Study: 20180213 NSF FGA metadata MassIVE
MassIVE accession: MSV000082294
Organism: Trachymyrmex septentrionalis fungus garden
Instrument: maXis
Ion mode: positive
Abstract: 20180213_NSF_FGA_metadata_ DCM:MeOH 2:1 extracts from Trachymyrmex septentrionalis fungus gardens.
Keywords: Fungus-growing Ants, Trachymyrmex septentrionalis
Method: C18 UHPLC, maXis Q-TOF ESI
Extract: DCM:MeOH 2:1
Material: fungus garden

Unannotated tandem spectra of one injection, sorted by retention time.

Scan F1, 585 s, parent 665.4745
225.109: 999, 255.121: 130, 260.245: 134, 461.345: 121, 633.460: 132, 634.484: 113, 647.463: 178, 648.470: 128, 663.433: 130, 663.484: 217

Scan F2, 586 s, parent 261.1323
111.042: 129, 166.069: 98, 173.109: 100, 186.056: 65, 242.163: 69, 259.115: 86, 261.133: 999

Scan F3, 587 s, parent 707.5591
379.248: 41, 423.363: 301, 436.263: 49, 437.341: 999, 438.346: 172, 439.342: 81, 474.307: 52, 530.379: 118, 587.439: 76, 594.404: 45

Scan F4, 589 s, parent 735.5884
279.136: 522, 280.139: 153, 391.263: 999, 392.263: 297, 393.257: 191, 409.259: 311, 493.402: 173, 521.399: 367, 522.393: 177, 651.533: 192

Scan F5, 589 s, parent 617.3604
123.114: 184, 163.112: 111, 219.175: 999, 334.123: 111, 335.106: 128, 336.333: 169, 351.128: 580, 551.273: 114, 614.483: 132, 615.581: 143

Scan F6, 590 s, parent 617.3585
167.997: 396, 203.104: 225, 219.174: 999, 220.181: 300, 259.176: 340, 317.094: 285, 333.124: 356, 477.997: 290, 507.368: 245, 540.001: 233

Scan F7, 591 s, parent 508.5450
128.065: 63, 159.122: 55, 167.006: 50, 168.999: 51, 210.107: 50, 254.261: 64, 284.298: 83, 299.305: 53, 354.373: 64, 508.545: 999

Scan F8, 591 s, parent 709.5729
267.193: 157, 423.362: 412, 424.369: 99, 437.342: 999, 438.345: 468, 439.360: 286, 440.362: 100, 453.337: 548, 454.346: 206, 706.514: 173

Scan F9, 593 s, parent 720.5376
278.140: 123, 324.144: 101, 436.269: 120, 453.228: 112, 496.293: 186, 548.400: 141, 593.372: 104, 608.418: 354, 609.435: 86, 720.534: 999

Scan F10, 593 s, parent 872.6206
118.088: 60, 250.153: 63, 253.222: 62, 362.161: 148, 407.370: 90, 540.335: 56, 812.589: 200, 814.611: 82, 870.605: 126, 872.618: 999

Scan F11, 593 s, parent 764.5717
164.009: 450, 423.370: 481, 453.213: 332, 593.381: 276, 600.517: 301, 719.511: 999, 720.519: 394, 761.583: 336, 762.542: 372, 764.575: 423

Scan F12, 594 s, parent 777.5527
184.073: 232, 267.087: 251, 453.217: 315, 579.359: 223, 593.373: 286, 719.511: 887, 720.515: 277, 775.531: 437, 775.557: 334, 777.554: 999
